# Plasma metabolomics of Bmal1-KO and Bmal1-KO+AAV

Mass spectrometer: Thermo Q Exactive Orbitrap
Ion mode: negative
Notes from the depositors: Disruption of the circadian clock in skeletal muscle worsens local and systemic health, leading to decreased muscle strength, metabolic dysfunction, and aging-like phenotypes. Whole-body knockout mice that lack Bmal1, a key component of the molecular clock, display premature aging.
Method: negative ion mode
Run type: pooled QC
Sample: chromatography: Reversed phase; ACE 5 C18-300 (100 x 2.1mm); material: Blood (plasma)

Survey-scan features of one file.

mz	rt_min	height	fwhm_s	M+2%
285.000	0.69	5.4e6	3	3
457.015	0.69	2.4e6	3	4
629.029	0.69	7.4e5	3	6
404.000	0.69	4.6e5	3	-
540.976	0.69	3.9e5	3	-
524.001	0.69	3.7e5	3	-
319.039	0.69	2.8e5	3	-
267.025	0.69	2.2e5	3	-
149.025	0.69	1.6e7	4	1
217.013	0.69	1.4e7	4	-
164.999	0.69	6.4e6	4	1
337.014	0.69	4.7e6	3	3
389.027	0.69	3.7e6	3	4
268.025	0.69	2.8e6	3	-
216.012	0.69	2.3e6	4	-
509.028	0.69	2.2e6	3	5
405.001	0.69	1.9e6	3	-
336.013	0.69	1.2e6	3	-
388.026	0.69	1.2e6	3	-
525.002	0.69	1.1e6	3	-
577.016	0.69	9.9e5	3	-
472.988	0.69	9.4e5	3	-
283.999	0.69	8.5e5	3	-
456.014	0.69	7.9e5	3	-
560.041	0.69	7.2e5	3	-
681.043	0.69	5.6e5	3	-
251.037	0.69	5.0e5	3	-
649.096	0.69	4.8e5	3	-
267.011	0.69	4.8e5	3	-
733.056	0.69	4.5e5	2	-
664.068	0.69	4.5e5	3	-
628.028	0.69	3.9e5	3	-
697.017	0.69	3.6e5	2	-
423.066	0.69	3.2e5	3	-
749.030	0.69	3.1e5	3	-
680.042	0.69	2.9e5	3	-
371.053	0.69	2.8e5	3	-
439.041	0.69	2.2e5	3	-
837.083	0.69	2.1e5	2	-
199.023	0.69	2.0e5	3	-
233.990	0.69	1.9e5	4	-
836.084	0.69	1.8e5	2	-
821.110	0.69	1.8e5	2	-
97.011	0.70	3.0e7	4	1
201.039	0.70	1.7e7	3	2
269.026	0.70	1.2e7	3	-
253.053	0.70	1.0e7	3	2
321.040	0.70	7.4e6	3	3
200.038	0.70	4.4e6	3	-
373.054	0.70	4.3e6	3	4
441.041	0.70	3.5e6	3	4
425.067	0.70	3.2e6	3	-
493.055	0.70	2.7e6	3	4
320.039	0.70	2.4e6	3	-
96.011	0.70	2.4e6	4	-
477.081	0.70	2.0e6	3	5
372.053	0.70	1.7e6	3	-
424.067	0.70	1.6e6	3	-
545.068	0.70	1.5e6	3	6
440.040	0.70	1.5e6	3	-
561.042	0.70	1.5e6	3	7
492.054	0.70	1.3e6	3	-
476.080	0.70	1.2e6	3	-
356.079	0.70	1.1e6	3	-
613.056	0.70	1.0e6	3	6
544.067	0.70	9.6e5	3	-
597.082	0.70	9.0e5	3	8
665.069	0.70	6.1e5	3	7
528.094	0.70	6.0e5	3	-
612.054	0.70	5.5e5	3	-
581.108	0.70	5.2e5	3	-
645.003	0.70	4.2e5	2	-
576.015	0.70	4.0e5	3	-
251.051	0.70	3.9e5	3	-
199.037	0.70	3.7e5	3	-
785.070	0.70	3.0e5	3	-
716.082	0.70	2.9e5	3	-
732.056	0.70	2.6e5	3	-
768.096	0.70	2.6e5	2	-
491.054	0.70	2.6e5	3	-
801.043	0.70	2.4e5	2	-
784.069	0.70	2.3e5	2	-
543.066	0.70	2.3e5	3	-
700.109	0.70	2.1e5	2	-
282.984	0.70	1.9e5	2	-
527.092	0.70	1.8e5	3	-
305.066	0.70	5.0e6	3	3
252.052	0.70	3.3e6	3	-
148.025	0.70	2.7e6	4	-
357.080	0.70	2.2e6	3	4
508.027	0.70	8.4e5	3	-
460.107	0.70	4.8e5	3	-
717.083	0.70	4.3e5	3	-
648.094	0.70	3.4e5	3	-
355.078	0.70	2.1e5	3	-
512.120	0.70	2.1e5	3	-
304.065	0.70	2.1e6	3	-
529.094	0.70	9.9e5	3	6
596.081	0.70	5.4e5	3	-
303.065	0.70	3.5e5	3	-
580.107	0.70	3.4e5	3	-
701.109	0.70	2.8e5	3	-
769.096	0.70	2.7e5	2	-
219.017	0.70	2.4e5	4	-
409.094	0.71	1.4e6	3	-
461.107	0.71	7.2e5	3	-
408.093	0.71	7.1e5	3	-
426.071	0.71	3.8e5	3	-
513.120	0.71	2.7e5	3	-
475.080	0.71	2.6e5	3	-
147.010	0.71	3.1e5	4	-
633.122	0.71	2.0e5	3	-
191.000	0.71	2.1e5	5	-
212.084	0.72	2.4e5	2	-
324.119	0.72	2.3e5	2	-
297.038	0.73	4.0e5	2	-
272.105	0.73	3.5e5	1	-
313.012	0.73	2.4e5	1	-
349.051	0.73	2.3e5	1	-
331.096	0.73	2.1e5	1	-
365.025	0.73	1.9e5	1	-
340.092	0.73	1.8e5	2	-
258.089	0.73	1.8e5	2	-
156.049	0.73	1.7e6	1	-
168.078	0.73	9.7e5	2	-
220.091	0.73	9.0e5	1	-
225.118	0.73	8.3e5	1	-
206.076	0.73	6.9e5	1	-
172.022	0.73	4.5e5	1	-
208.062	0.73	4.4e5	1	-
279.082	0.73	4.3e5	2	-
277.131	0.73	3.2e5	1	-
228.960	0.73	3.0e5	1	-
256.955	0.73	2.8e5	1	-
295.055	0.73	2.7e5	2	-
260.076	0.73	2.6e5	1	-
236.065	0.73	2.3e5	1	-
174.956	0.73	2.2e5	2	-
276.050	0.73	2.2e5	1	-
241.092	0.73	2.2e5	1	-
160.070	0.73	2.0e5	1	-
293.105	0.73	1.9e5	1	-
94.996	0.73	1.8e5	5	-
154.062	0.73	1.6e6	2	-
104.035	0.73	1.2e6	2	-
245.024	0.73	9.6e5	2	9
227.068	0.73	9.2e5	2	7
176.021	0.73	9.0e5	1	-
206.984	0.73	3.6e5	1	-
191.995	0.73	3.2e5	1	-
191.010	0.73	3.2e5	1	-
277.113	0.73	2.7e5	1	-
258.998	0.73	2.5e5	1	-
228.034	0.73	2.4e5	1	-
86.983	0.74	2.1e6	1	-
173.104	0.74	1.6e6	2	-
146.020	0.74	8.0e5	1	-
102.957	0.74	7.6e5	1	-
88.980	0.74	7.1e5	1	-
154.970	0.74	5.1e5	1	-
138.997	0.74	3.7e5	1	-
260.998	0.74	2.9e5	2	-
104.954	0.74	2.9e5	1	-
196.047	0.74	2.7e5	1	-
148.017	0.74	2.6e5	1	-
210.062	0.74	2.3e5	1	-
161.994	0.74	1.9e5	1	-
208.934	0.74	1.9e5	1	-
190.052	0.74	1.8e5	1	-
255.822	0.74	6.0e5	1	-
257.819	0.74	5.5e5	1	-
138.038	0.74	3.5e5	2	-
215.089	0.74	3.3e5	1	-
243.042	0.74	2.7e5	3	-
120.012	0.74	2.1e5	2	-
76.954	0.74	2.3e6	4	-
221.060	0.74	2.2e6	2	4
239.016	0.74	1.9e6	2	9
78.951	0.74	1.7e6	4	-
165.992	0.74	1.4e6	2	36
118.939	0.74	4.0e5	1	-
120.936	0.74	4.0e5	1	-
136.910	0.74	3.2e5	2	-
134.913	0.74	3.0e5	2	-
180.023	0.74	2.7e5	1	-
96.969	0.74	2.1e5	9	-
209.081	0.75	9.2e5	2	33
174.015	0.75	7.7e5	2	-
181.966	0.75	6.2e5	2	-
176.012	0.75	2.6e5	2	-
183.963	0.75	2.1e5	2	-
195.997	0.75	1.9e5	2	-
96.922	0.75	1.9e5	1	-
124.007	0.75	7.8e6	2	4
267.084	0.75	7.3e5	2	33
189.989	0.75	4.8e5	3	-
283.058	0.75	4.1e5	3	35
352.950	0.75	2.6e5	2	36
132.030	0.75	6.4e6	3	1
225.099	0.75	5.6e6	2	1
368.924	0.75	2.1e5	2	-
310.965	0.76	2.0e6	2	-
346.942	0.76	4.0e5	2	35
168.949	0.76	2.4e5	3	-
348.015	0.76	3.8e5	2	-
384.062	0.76	1.9e5	2	-
286.931	0.77	5.9e5	3	-
339.992	0.77	4.1e5	2	-
158.920	0.77	3.7e5	3	-
430.962	0.77	2.8e5	2	-
160.917	0.77	2.3e5	3	-
80.974	0.77	4.3e6	3	45
205.839	0.77	8.5e5	3	-
207.836	0.77	8.0e5	3	-
266.991	0.77	3.6e5	4	-
209.834	0.77	2.8e5	3	-
304.025	0.77	2.8e5	2	-
130.925	0.77	2.7e5	3	-
125.873	0.77	2.0e5	4	-
161.850	0.77	1.9e5	3	-
132.922	0.77	1.8e5	3	-
250.954	0.77	1.2e7	3	31
232.988	0.77	5.7e6	3	2
288.928	0.77	4.1e5	3	-
334.036	0.77	2.9e5	2	-
118.051	0.78	1.6e6	3	-
260.983	0.78	7.1e5	3	-
214.978	0.78	3.5e5	2	-
304.973	0.78	2.6e5	3	4
328.970	0.78	1.9e5	3	-
308.913	0.78	1.9e5	3	-
94.925	0.78	1.2e6	5	-
196.811	0.78	5.4e5	5	-
292.939	0.78	4.1e5	3	61
346.035	0.78	2.8e5	2	-
215.032	0.78	4.6e5	3	30
130.051	0.78	3.8e5	4	-
166.027	0.78	3.4e5	3	-
154.898	0.78	2.8e5	5	-
197.808	0.79	3.4e7	5	48
195.811	0.79	2.7e7	5	-
201.802	0.79	3.7e6	5	9
193.815	0.79	1.6e6	5	-
96.922	0.79	2.2e5	2	-
170.847	0.79	2.0e5	4	-
92.928	0.79	1.9e6	5	-
276.995	0.79	1.0e6	2	2
217.016	0.79	2.3e5	2	-
152.884	0.79	2.0e5	4	-
140.994	0.79	5.7e5	2	33
279.907	0.79	2.8e5	3	38
139.997	0.79	2.7e5	2	-
150.887	0.79	1.8e5	4	-
362.030	0.80	3.0e5	2	-
158.847	0.80	2.9e5	3	-
275.999	0.80	2.7e5	2	-
239.115	0.80	5.0e6	2	1
160.842	0.80	4.8e6	3	-
162.839	0.80	4.4e6	3	31
281.099	0.80	6.5e5	2	31
297.073	0.80	5.8e5	2	36
232.093	0.80	2.1e5	2	-
202.998	0.80	2.0e5	2	-
156.895	0.80	1.9e5	5	-
146.046	0.80	7.1e6	3	1
204.004	0.80	6.8e5	2	30
188.031	0.80	5.1e5	2	31
128.035	0.81	2.8e5	3	-
210.012	0.81	2.8e5	2	35
152.054	0.81	5.2e5	3	-
210.065	0.82	5.2e5	3	33
103.973	0.82	5.1e5	3	-
105.970	0.82	2.1e5	3	-
130.992	0.82	3.2e6	3	-
216.073	0.82	6.0e5	2	31
187.861	0.82	2.9e5	3	-
129.991	0.82	2.5e5	4	-
174.088	0.82	6.0e6	3	1
86.983	0.82	5.1e5	7	-
119.947	0.82	5.0e5	3	-
232.047	0.82	4.7e5	3	38
146.966	0.82	2.8e5	3	-
88.980	0.82	2.0e5	6	-
131.082	0.83	1.6e6	3	-
226.102	0.83	3.6e5	3	-
114.002	0.83	2.1e5	2	-
221.852	0.84	1.2e6	2	92
207.836	0.84	5.6e5	7	-
185.875	0.84	3.5e5	2	69
225.845	0.84	3.5e5	2	12
242.076	0.84	3.2e5	2	-
220.855	0.84	2.8e5	2	-
129.976	0.84	2.1e5	3	-
97.011	0.86	1.2e6	8	1
102.956	0.86	6.6e5	9	-
164.927	0.87	2.4e5	9	-
205.839	0.88	5.9e5	7	-
104.954	0.88	2.4e5	10	-
257.819	0.90	3.0e5	7	-
255.822	0.90	3.0e5	7	-
175.066	0.96	2.5e5	3	33
133.081	0.96	7.4e6	3	-
160.061	0.96	6.7e6	3	1
91.059	0.96	3.4e6	3	-
201.068	0.96	2.0e6	3	1
191.039	0.96	8.0e5	3	32
185.094	0.96	7.3e5	3	1
182.043	0.96	6.0e5	3	-
289.151	0.96	3.8e5	2	-
169.057	0.96	3.6e5	2	34
166.069	0.96	3.2e5	2	-
218.020	0.96	2.2e5	3	30
112.051	0.99	4.1e5	3	-
178.978	1.00	4.7e5	71	-
207.931	1.02	2.0e5	64	-
96.960	1.06	8.5e5	32	-
198.936	1.06	2.9e5	71	-
267.047	1.11	7.5e6	3	9
289.029	1.11	1.6e6	3	8
132.012	1.11	3.7e5	3	-
357.017	1.11	2.1e5	3	9
184.059	1.19	3.9e5	3	-
116.071	1.19	2.9e5	3	-
248.960	1.22	2.9e6	4	1
152.978	1.22	5.5e5	4	-
180.973	1.22	4.7e5	51	-
112.985	1.23	4.0e7	4	1
154.974	1.23	2.4e5	3	-
157.012	1.31	3.5e5	5	-
89.024	1.32	1.2e6	6	-
202.083	1.37	3.6e5	3	-
190.928	1.44	3.9e5	70	-
146.938	1.45	4.0e5	69	-
158.978	1.46	3.9e5	63	-
148.044	1.52	5.1e6	3	4
216.031	1.52	1.8e6	3	5
284.018	1.53	3.0e5	3	5
233.021	1.53	1.9e5	3	4
319.076	1.53	1.8e5	2	9
174.956	1.76	1.3e6	68	-
88.988	1.93	3.6e6	79	-
128.035	1.97	6.2e5	3	-
289.936	1.98	2.9e5	23	-
280.989	2.01	6.6e5	2	-
259.006	2.01	1.2e6	2	2
274.972	2.01	2.6e5	2	-
213.001	2.02	1.5e6	2	-
85.028	2.02	6.4e5	1	-
427.010	2.02	7.2e5	10	-
190.743	2.03	3.3e5	1	-
426.964	2.04	3.4e5	5	-
88.011	2.05	2.5e5	2	-
288.986	2.05	2.2e5	4	-
88.987	2.05	2.1e6	1	-
191.293	2.05	1.3e6	2	-
405.028	2.06	1.9e7	6	-
129.019	2.06	4.9e6	5	-
619.037	2.06	1.1e6	7	-
407.034	2.06	7.8e5	6	-
435.957	2.06	7.5e5	6	-
597.043	2.06	2.1e5	2	-
635.008	2.06	2.0e5	2	-
191.019	2.06	8.9e8	4	2
173.009	2.06	1.2e7	4	-
87.008	2.06	5.8e6	4	-
391.032	2.06	1.5e6	4	-
147.029	2.06	7.9e5	5	-
641.020	2.06	2.1e5	6	-
111.009	2.06	4.3e7	4	1
613.019	2.06	6.6e5	5	-
154.999	2.06	6.1e5	4	-
130.998	2.06	5.4e5	4	-
436.964	2.06	5.2e5	6	-
85.028	2.07	2.0e6	4	-
390.036	2.07	4.4e5	4	-
207.014	2.07	2.3e5	3	-
406.031	2.07	2.7e6	6	-
392.037	2.07	1.9e5	2	-
174.012	2.07	8.1e5	4	-
101.024	2.07	2.1e5	4	-
175.013	2.07	2.0e5	5	-
407.005	2.08	6.1e5	6	-
191.296	2.08	8.3e5	1	-
421.001	2.08	6.4e5	6	-
89.024	2.10	4.7e5	2	-
191.292	2.10	4.1e5	2	-
213.001	2.13	1.5e6	7	-
259.006	2.14	1.2e6	7	-
232.987	2.14	1.8e5	6	-
280.989	2.14	7.0e5	10	-
274.972	2.14	3.0e5	7	-
198.074	2.38	5.6e5	3	1
130.087	2.38	6.4e5	4	-
265.078	2.43	9.8e5	3	3
204.997	2.43	2.7e5	4	-
189.032	2.43	1.5e6	4	-
211.013	2.43	7.1e5	4	-
121.044	2.43	9.8e7	3	1
77.054	2.43	2.7e6	3	-
102.027	2.44	7.8e5	3	-
